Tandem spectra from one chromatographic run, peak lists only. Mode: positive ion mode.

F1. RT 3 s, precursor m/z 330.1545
145.123: 31
186.108: 100
207.067: 12
238.213: 5
244.927: 15
255.247: 7
258.191: 22
267.051: 8
269.016: 5
270.077: 9
271.035: 14
272.126: 9
273.202: 16
293.972: 13
295.231: 6
311.224: 16
312.180: 30
313.161: 29

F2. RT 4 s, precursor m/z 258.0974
95.047: 8
123.062: 12
157.910: 10
168.081: 30
171.904: 22
181.965: 24
193.917: 12
198.148: 59
199.048: 28
199.906: 14
200.978: 40
202.182: 8
213.038: 29
215.087: 28
220.265: 8
235.174: 10
240.143: 81
241.180: 100

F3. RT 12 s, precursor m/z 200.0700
59.037: 5
140.083: 3
141.156: 3
142.159: 2
157.985: 10
159.122: 13
164.144: 4
167.128: 3
172.167: 2
181.180: 9
182.106: 100
183.075: 13

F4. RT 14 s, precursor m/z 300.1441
106.065: 8
140.127: 4
168.184: 6
180.075: 7
208.993: 5
210.101: 9
214.884: 14
220.167: 4
232.037: 7
234.944: 6
240.830: 17
242.015: 17
255.285: 16
258.003: 4
259.306: 4
263.992: 5
282.088: 89
283.251: 100

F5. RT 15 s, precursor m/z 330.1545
145.110: 29
185.982: 100
186.853: 5
207.105: 7
211.060: 6
238.155: 5
244.980: 14
254.090: 8
255.270: 7
258.103: 18
270.009: 18
270.960: 10
272.091: 12
286.107: 5
294.016: 7
311.388: 25
312.187: 28
313.088: 25

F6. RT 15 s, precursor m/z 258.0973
97.061: 14
126.963: 18
154.943: 17
158.053: 10
173.042: 10
177.967: 9
186.068: 38
198.210: 19
198.946: 34
200.045: 16
215.113: 15
215.962: 11
222.233: 38
223.188: 26
228.012: 13
230.247: 28
240.167: 100
241.143: 52

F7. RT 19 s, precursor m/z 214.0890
81.002: 15
100.140: 6
107.134: 10
114.110: 9
126.079: 6
138.080: 10
144.044: 6
151.140: 7
154.003: 30
154.923: 19
158.016: 19
169.126: 22
170.171: 14
172.076: 16
173.031: 31
186.033: 11
196.095: 71
197.143: 100

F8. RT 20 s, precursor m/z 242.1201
80.980: 16
106.054: 17
111.101: 7
127.088: 11
156.957: 28
159.814: 16
168.122: 37
182.139: 50
183.099: 45
186.127: 35
198.148: 13
199.021: 9
200.161: 9
200.865: 14
212.184: 11
214.014: 8
224.150: 67
225.244: 100

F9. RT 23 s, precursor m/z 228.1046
116.950: 5
130.083: 6
135.105: 6
135.962: 14
141.188: 3
150.164: 9
165.108: 3
167.062: 8
168.024: 18
169.056: 30
170.100: 8
175.177: 50
182.173: 10
192.108: 7
193.119: 100
206.026: 10
210.257: 67
211.174: 93

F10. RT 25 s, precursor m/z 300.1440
82.959: 9
170.134: 6
177.025: 7
182.041: 8
200.075: 9
210.256: 8
213.144: 7
226.245: 15
242.173: 17
255.299: 8
257.996: 6
258.827: 7
264.147: 15
265.319: 11
271.254: 6
272.254: 9
282.134: 93
283.246: 100

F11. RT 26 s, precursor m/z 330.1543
145.086: 32
186.110: 100
187.118: 13
213.033: 8
238.283: 10
244.893: 23
255.240: 15
256.294: 8
258.160: 20
268.304: 8
269.173: 10
269.979: 26
270.944: 16
272.076: 26
274.127: 7
294.013: 10
311.995: 43
313.066: 36

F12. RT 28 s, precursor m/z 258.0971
104.124: 7
123.120: 4
138.816: 13
156.169: 10
168.015: 15
175.049: 10
183.167: 30
197.995: 29
199.962: 23
201.028: 8
213.934: 5
215.943: 8
217.159: 41
222.132: 12
223.274: 12
240.201: 100
241.147: 72
245.944: 7

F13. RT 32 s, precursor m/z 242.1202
114.117: 14
142.028: 9
144.932: 11
156.184: 20
157.092: 10
168.186: 24
169.148: 16
182.129: 73
183.119: 20
184.209: 16
196.175: 27
197.198: 24
198.176: 21
200.182: 34
205.972: 20
214.097: 64
224.093: 100
225.141: 97

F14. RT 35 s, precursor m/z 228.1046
86.116: 8
97.035: 10
109.133: 7
120.934: 5
126.012: 6
128.895: 3
148.910: 7
165.010: 5
167.168: 7
168.154: 26
168.926: 8
175.152: 35
182.225: 4
186.107: 6
186.945: 4
209.141: 11
210.139: 76
211.121: 100

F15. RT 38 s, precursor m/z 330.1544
145.123: 26
186.044: 100
207.205: 20
237.302: 12
238.240: 21
244.950: 9
256.205: 14
258.106: 20
270.120: 9
270.845: 11
271.990: 7
283.963: 14
286.022: 7
287.881: 7
293.946: 8
311.178: 10
312.083: 48
313.147: 43

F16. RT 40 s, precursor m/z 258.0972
118.022: 16
129.082: 14
156.068: 9
168.042: 16
186.030: 28
197.183: 10
197.914: 11
199.064: 13
199.861: 21
201.130: 19
202.186: 11
213.918: 9
216.157: 23
217.042: 23
221.204: 11
230.268: 23
240.057: 71
241.068: 100

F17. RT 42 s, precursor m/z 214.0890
81.010: 5
124.116: 5
131.107: 22
157.982: 35
170.021: 8
173.081: 23
173.831: 7
179.168: 24
195.043: 34
196.147: 100

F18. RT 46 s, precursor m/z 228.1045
99.082: 13
123.155: 4
130.126: 6
155.113: 4
156.953: 5
165.156: 21
167.185: 6
170.129: 16
172.149: 5
186.086: 7
186.966: 16
191.983: 6
193.227: 100
210.203: 92
211.187: 91
212.253: 4
223.860: 8
228.102: 5

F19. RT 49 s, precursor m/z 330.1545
145.137: 33
186.028: 100
187.196: 9
207.161: 10
213.182: 6
238.195: 11
244.856: 27
258.180: 33
267.269: 6
269.984: 24
271.013: 14
271.996: 15
284.161: 5
293.967: 13
301.868: 7
311.263: 17
312.244: 43
313.205: 15

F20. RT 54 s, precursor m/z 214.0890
71.068: 13
97.134: 13
133.972: 16
141.951: 34
153.098: 17
154.016: 30
155.150: 50
158.088: 57
168.109: 29
170.140: 38
173.133: 32
177.108: 15
179.088: 15
181.127: 24
182.105: 14
186.132: 29
196.075: 38
197.152: 100

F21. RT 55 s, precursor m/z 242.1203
81.080: 9
105.903: 3
142.128: 10
144.927: 10
156.973: 5
167.910: 3
169.978: 4
174.184: 4
181.996: 91
183.068: 37
184.014: 3
198.090: 11
198.947: 7
200.080: 14
201.006: 4
204.141: 8
224.127: 100
225.230: 34

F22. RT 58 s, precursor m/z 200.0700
82.101: 3
103.113: 2
139.963: 6
141.021: 5
142.028: 6
154.114: 2
158.046: 2
158.999: 37
167.186: 2
171.103: 8
174.034: 5
182.112: 100

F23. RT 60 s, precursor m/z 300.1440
106.048: 21
108.963: 7
168.129: 11
177.120: 10
207.167: 5
210.103: 5
223.284: 8
241.078: 29
242.011: 33
243.124: 8
256.119: 25
258.071: 16
259.049: 4
263.873: 12
271.285: 14
282.208: 80
283.169: 100

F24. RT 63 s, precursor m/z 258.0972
109.137: 23
141.092: 12
160.041: 19
197.922: 17
198.855: 17
200.016: 12
203.199: 31
206.019: 20
209.216: 16
213.223: 12
214.212: 16
215.962: 28
216.981: 22
222.896: 13
230.125: 24
232.862: 16
240.233: 97
241.153: 100

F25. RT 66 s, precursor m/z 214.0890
87.112: 5
97.091: 17
114.151: 11
123.121: 16
131.168: 14
142.171: 13
154.102: 13
155.162: 18
157.067: 29
158.197: 17
169.191: 15
172.002: 21
172.969: 16
178.162: 17
179.142: 9
181.922: 6
196.138: 77
197.137: 100

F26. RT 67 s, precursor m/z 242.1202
81.084: 29
88.123: 8
135.155: 10
137.164: 9
156.944: 22
165.107: 45
170.007: 21
182.153: 100
183.164: 26
194.000: 11
198.000: 44
200.094: 18
206.262: 25
207.141: 40
214.138: 21
224.108: 41
225.174: 99
226.205: 22

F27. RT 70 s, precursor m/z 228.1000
95.117: 7
110.144: 9
135.034: 7
142.123: 9
163.102: 10
168.152: 20
169.081: 13
170.167: 18
182.173: 19
186.233: 21
187.030: 9
187.950: 5
192.003: 21
193.160: 100
199.983: 6
210.139: 42
211.178: 76
211.811: 6

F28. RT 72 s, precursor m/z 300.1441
156.087: 7
194.131: 6
198.972: 5
214.821: 15
215.838: 6
229.964: 6
240.106: 19
241.091: 21
242.066: 13
243.041: 22
257.204: 12
258.146: 11
259.134: 11
263.843: 11
268.191: 8
282.123: 82
283.201: 100
291.190: 38

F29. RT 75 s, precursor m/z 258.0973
103.076: 4
106.011: 3
145.136: 6
173.066: 28
182.192: 4
186.116: 7
190.190: 6
198.074: 18
200.141: 14
212.029: 6
215.971: 28
216.948: 9
222.050: 5
222.757: 3
230.116: 8
239.148: 3
240.178: 38
241.100: 100

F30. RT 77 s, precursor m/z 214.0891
81.004: 17
110.098: 14
153.962: 7
156.164: 10
157.093: 5
158.010: 38
168.205: 20
169.066: 7
172.103: 38
172.962: 51
179.129: 16
196.077: 26
197.139: 100

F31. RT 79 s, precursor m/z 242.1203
81.113: 33
98.113: 11
114.001: 11
119.101: 11
150.030: 17
154.039: 14
156.143: 11
181.140: 22
182.145: 85
182.999: 20
184.183: 14
196.074: 35
197.160: 27
198.194: 17
199.983: 92
214.114: 20
224.151: 92
225.209: 100

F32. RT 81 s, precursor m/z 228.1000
99.099: 6
112.073: 3
119.162: 2
129.044: 12
142.187: 6
165.000: 11
166.844: 4
168.034: 33
169.162: 25
170.211: 17
185.107: 10
186.214: 16
187.051: 4
192.229: 17
193.144: 100
200.068: 4
210.191: 41
211.217: 84

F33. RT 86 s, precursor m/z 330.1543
145.131: 15
186.086: 100
187.095: 12
207.120: 13
237.203: 10
244.884: 8
254.005: 14
256.223: 9
258.190: 16
269.930: 20
270.946: 10
272.058: 11
272.900: 16
288.137: 8
294.049: 19
311.252: 8
312.141: 43
313.054: 37

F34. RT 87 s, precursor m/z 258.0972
92.058: 5
93.077: 15
103.062: 4
128.161: 8
145.030: 4
175.990: 7
186.042: 13
194.249: 8
198.153: 31
199.111: 31
200.068: 29
209.104: 7
213.043: 17
217.011: 28
223.194: 5
226.237: 4
240.038: 93
241.181: 100

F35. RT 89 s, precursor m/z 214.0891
58.026: 11
71.889: 22
154.129: 12
154.906: 54
157.120: 25
158.129: 14
168.160: 28
169.014: 28
170.166: 68
172.059: 14
172.890: 31
177.102: 26
179.207: 39
186.159: 24
186.820: 14
196.197: 90
197.068: 100
203.928: 14

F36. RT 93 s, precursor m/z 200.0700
112.086: 2
114.081: 3
115.923: 2
127.941: 4
138.177: 3
140.096: 14
154.021: 4
155.067: 4
156.175: 4
157.017: 13
158.094: 3
158.986: 28
167.180: 5
181.075: 3
182.208: 100
183.119: 8

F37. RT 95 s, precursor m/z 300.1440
81.033: 6
108.091: 12
142.890: 6
168.060: 14
214.859: 14
236.173: 6
238.013: 20
240.093: 12
241.036: 19
242.244: 17
256.239: 7
256.890: 7
258.708: 12
261.972: 6
264.207: 9
270.986: 12
282.337: 85
283.179: 100

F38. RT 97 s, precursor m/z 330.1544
145.099: 19
186.093: 100
207.096: 29
238.295: 10
245.050: 8
258.116: 19
268.287: 7
270.240: 34
271.109: 11
271.982: 16
272.993: 13
288.137: 9
293.824: 14
294.750: 15
311.265: 17
312.227: 45
313.063: 44
320.769: 6

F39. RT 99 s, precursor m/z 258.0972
81.031: 9
99.000: 7
113.044: 7
127.075: 5
162.029: 8
168.084: 22
198.009: 18
199.106: 26
200.027: 14
202.112: 13
214.895: 18
216.928: 28
219.984: 4
221.270: 7
222.115: 5
223.253: 5
240.036: 100
241.167: 88

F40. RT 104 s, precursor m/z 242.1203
128.103: 17
141.182: 13
156.082: 10
157.092: 24
165.141: 24
166.210: 33
169.188: 28
183.089: 100
184.107: 16
196.119: 67
197.153: 31
200.042: 24
201.078: 26
207.194: 35
214.208: 17
218.887: 12
224.050: 84
225.060: 43

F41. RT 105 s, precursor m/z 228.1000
85.108: 8
93.131: 3
97.107: 6
118.123: 4
137.026: 18
146.144: 8
150.180: 17
164.963: 12
168.119: 12
170.115: 20
171.141: 6
182.109: 9
187.051: 17
192.246: 5
193.178: 100
200.233: 5
210.195: 42
211.249: 74

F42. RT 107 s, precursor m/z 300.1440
108.092: 5
153.973: 5
182.910: 8
197.950: 4
202.212: 4
213.145: 5
216.159: 5
242.020: 17
243.101: 9
253.005: 9
254.282: 6
256.220: 13
257.117: 9
263.959: 9
265.070: 5
282.180: 42
283.278: 100
284.017: 7

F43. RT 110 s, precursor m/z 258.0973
95.030: 17
109.099: 5
112.142: 22
131.035: 11
138.169: 10
172.794: 13
186.136: 19
190.091: 8
199.120: 24
200.011: 35
214.263: 5
216.002: 19
216.887: 44
220.076: 12
222.207: 7
240.063: 100
241.125: 55
246.165: 6

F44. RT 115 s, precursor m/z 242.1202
81.019: 13
136.041: 17
145.041: 6
151.040: 7
172.179: 12
177.966: 6
182.232: 27
182.838: 15
186.180: 15
196.194: 18
197.115: 10
199.181: 8
200.151: 31
200.973: 21
222.058: 8
224.100: 100
225.203: 28
226.122: 5

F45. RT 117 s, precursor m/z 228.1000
115.090: 7
125.110: 4
136.161: 18
152.174: 3
155.101: 3
170.119: 15
172.103: 2
175.159: 39
186.216: 13
193.143: 54
209.186: 15
210.241: 66
211.080: 100

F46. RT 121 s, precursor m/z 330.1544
145.139: 20
186.104: 100
199.094: 9
207.090: 13
253.996: 12
256.269: 7
258.125: 27
267.212: 28
268.250: 17
270.154: 20
270.904: 33
272.169: 24
273.057: 11
285.348: 12
286.265: 7
293.289: 11
294.220: 9
313.219: 46

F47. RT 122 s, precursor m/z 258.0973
114.116: 18
134.069: 13
169.867: 17
176.067: 13
186.125: 12
190.166: 17
196.934: 13
197.979: 19
199.240: 13
200.062: 19
212.019: 24
213.209: 14
219.979: 11
223.282: 17
228.878: 15
233.020: 17
240.181: 59
241.217: 100

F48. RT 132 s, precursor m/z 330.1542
73.060: 11
118.059: 6
130.168: 6
145.157: 18
186.070: 100
207.156: 18
210.215: 9
231.962: 7
251.020: 6
258.127: 30
268.154: 16
270.254: 26
272.181: 18
284.123: 7
294.167: 6
311.225: 15
312.186: 79
313.035: 39

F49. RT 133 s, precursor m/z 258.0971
58.049: 7
58.906: 11
99.065: 8
132.945: 10
159.159: 8
186.215: 8
196.175: 8
197.190: 4
198.063: 5
201.157: 9
212.901: 19
222.233: 10
223.030: 8
225.077: 5
228.157: 5
230.096: 8
239.992: 61
240.995: 100

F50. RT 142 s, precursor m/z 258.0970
167.174: 5
168.110: 10
184.978: 10
186.046: 9
195.058: 9
198.210: 11
199.169: 6
211.214: 5
212.106: 5
213.209: 9
214.117: 9
216.112: 5
223.135: 22
226.147: 12
230.105: 9
239.183: 21
240.068: 90
241.083: 100

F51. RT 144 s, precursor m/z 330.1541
172.152: 8
177.080: 11
186.057: 65
207.124: 24
210.162: 14
227.145: 9
245.154: 8
255.213: 10
258.070: 35
263.289: 29
268.285: 12
270.197: 42
285.069: 11
286.137: 11
295.093: 14
311.272: 29
312.128: 100
313.115: 91

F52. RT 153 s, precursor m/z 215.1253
95.116: 16
96.118: 7
97.045: 13
122.090: 5
123.120: 12
141.133: 40
143.065: 6
153.020: 14
155.118: 17
159.055: 11
171.130: 5
173.151: 9
173.993: 10
179.081: 38
183.169: 18
187.151: 5
197.220: 100
198.225: 10

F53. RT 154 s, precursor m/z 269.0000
104.992: 100
128.953: 5
186.995: 30

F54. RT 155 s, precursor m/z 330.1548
129.030: 5
135.040: 4
145.187: 7
186.086: 14
206.954: 7
244.885: 6
247.996: 8
249.024: 4
256.236: 5
270.287: 5
271.238: 5
272.170: 9
295.004: 4
298.165: 3
311.254: 8
312.233: 16
313.202: 16
330.150: 100

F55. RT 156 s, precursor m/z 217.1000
155.070: 100

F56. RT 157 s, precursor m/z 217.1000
87.124: 8
111.109: 8
125.031: 3
129.146: 11
145.079: 3
147.072: 2
155.011: 35
158.050: 37
161.158: 5
163.155: 3
173.047: 50
174.935: 4
176.086: 10
185.225: 7
188.049: 3
189.107: 6
199.090: 100

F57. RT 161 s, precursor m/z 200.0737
110.947: 2
120.977: 3
121.937: 2
127.021: 2
138.126: 3
140.096: 17
154.127: 3
156.122: 5
158.974: 2
164.204: 9
167.020: 6
168.069: 14
182.159: 100
183.122: 51
186.027: 5

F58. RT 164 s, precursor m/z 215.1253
84.103: 27
127.108: 5
132.923: 4
155.121: 18
157.107: 25
161.098: 12
165.124: 2
168.212: 9
169.136: 68
173.001: 22
179.224: 41
183.115: 16
187.118: 42
196.093: 3
197.073: 100

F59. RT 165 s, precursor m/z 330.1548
128.997: 29
145.154: 29
186.130: 100
207.060: 15
214.247: 13
245.033: 53
248.040: 27
253.139: 14
258.124: 14
270.296: 31
271.099: 21
272.137: 17
272.994: 19
297.155: 15
298.285: 23
311.676: 14
312.324: 56
313.232: 52

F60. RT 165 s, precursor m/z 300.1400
95.105: 4
140.107: 6
166.130: 10
182.932: 7
218.239: 4
226.199: 12
237.234: 9
239.234: 14
240.191: 8
241.206: 9
242.073: 6
243.141: 6
245.092: 5
256.100: 5
265.166: 7
268.206: 19
282.245: 47
283.208: 100

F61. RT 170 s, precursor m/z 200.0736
91.023: 4
107.146: 5
124.095: 4
139.080: 9
140.098: 18
140.972: 11
142.111: 4
153.099: 8
155.055: 9
156.027: 6
156.923: 3
158.207: 19
159.063: 7
160.106: 3
177.164: 6
182.120: 100
183.217: 43
185.116: 6

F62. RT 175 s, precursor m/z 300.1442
115.023: 2
142.098: 1
181.084: 2
203.214: 18
215.184: 3
237.200: 1
238.959: 1
239.968: 2
241.020: 3
242.138: 2
254.213: 1
254.848: 1
256.111: 3
258.255: 1
264.247: 3
282.112: 12
283.118: 23
300.140: 100

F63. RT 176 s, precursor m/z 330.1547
73.103: 11
130.092: 17
145.114: 41
186.115: 87
237.224: 12
238.247: 11
245.100: 10
248.830: 12
258.128: 27
267.224: 9
270.092: 40
271.239: 10
272.159: 19
286.016: 12
294.166: 11
311.205: 12
312.186: 100
313.226: 48

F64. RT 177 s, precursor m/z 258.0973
157.094: 9
185.028: 8
186.124: 13
190.019: 5
198.131: 11
199.089: 9
199.952: 6
201.238: 7
212.052: 6
213.231: 4
215.019: 4
226.276: 16
229.233: 8
230.253: 4
240.104: 43
241.176: 100
243.104: 10
244.108: 5

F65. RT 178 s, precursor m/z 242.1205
81.101: 17
107.080: 10
111.133: 8
122.036: 10
136.041: 5
151.026: 13
160.914: 11
169.997: 6
182.096: 42
184.883: 5
196.201: 43
198.006: 13
200.080: 31
207.050: 42
222.959: 18
224.205: 100
225.168: 34
226.016: 7

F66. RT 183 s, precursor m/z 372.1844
115.094: 2
121.068: 1
128.953: 1
133.104: 1
159.120: 1
186.058: 6
187.152: 1
300.145: 1
372.181: 100

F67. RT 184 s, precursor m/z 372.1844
186.040: 34
187.131: 21
210.238: 14
242.276: 18
254.162: 20
260.294: 22
286.936: 30
309.173: 16
311.909: 36
313.085: 15
315.001: 20
315.787: 18
329.085: 15
336.041: 15
337.162: 14
354.066: 95
355.149: 100
356.169: 83

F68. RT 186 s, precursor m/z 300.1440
128.031: 8
170.131: 6
200.050: 16
203.118: 16
211.122: 17
225.271: 7
226.155: 9
228.142: 11
240.134: 7
241.238: 35
254.215: 8
258.084: 22
263.830: 7
268.285: 6
272.308: 19
273.108: 7
282.206: 68
283.213: 100

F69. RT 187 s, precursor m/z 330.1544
108.079: 7
135.123: 6
145.081: 19
186.049: 100
207.127: 22
237.950: 8
244.841: 27
256.280: 9
257.126: 6
258.122: 25
268.236: 7
270.216: 38
270.955: 19
272.306: 13
288.810: 12
294.125: 13
312.204: 66
313.228: 30

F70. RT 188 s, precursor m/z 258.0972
107.095: 9
108.948: 15
113.991: 12
149.123: 8
190.168: 12
194.968: 10
196.986: 10
199.249: 17
200.040: 13
205.093: 9
212.081: 25
215.176: 24
215.915: 16
216.846: 9
222.269: 11
226.236: 40
240.263: 82
241.099: 100

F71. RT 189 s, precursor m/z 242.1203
81.047: 12
98.098: 6
130.145: 8
165.167: 11
170.135: 7
171.064: 6
178.117: 11
182.087: 40
187.069: 6
192.099: 7
196.164: 15
198.049: 11
200.166: 46
210.166: 25
212.074: 5
214.073: 10
224.211: 100
225.175: 9

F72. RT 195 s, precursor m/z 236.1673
104.056: 100
159.059: 6
171.197: 15
201.224: 2
218.152: 22

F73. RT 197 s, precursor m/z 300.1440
99.001: 24
107.869: 11
134.159: 11
168.114: 12
177.215: 12
191.229: 6
210.090: 6
225.211: 18
240.057: 17
241.013: 12
242.055: 34
255.308: 8
256.169: 8
256.987: 8
264.135: 20
268.248: 8
282.254: 100
283.198: 72

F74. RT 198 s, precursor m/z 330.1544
145.154: 27
186.172: 100
238.301: 9
251.170: 9
252.022: 20
253.040: 14
254.106: 19
258.189: 13
267.147: 9
268.206: 10
270.174: 40
271.051: 13
272.068: 16
274.227: 8
295.152: 13
311.363: 23
312.227: 62
313.272: 9

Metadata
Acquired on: LTQ Velos ETD
Method: lipidomics LC-MS/MS positive mode
Run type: blank
Study: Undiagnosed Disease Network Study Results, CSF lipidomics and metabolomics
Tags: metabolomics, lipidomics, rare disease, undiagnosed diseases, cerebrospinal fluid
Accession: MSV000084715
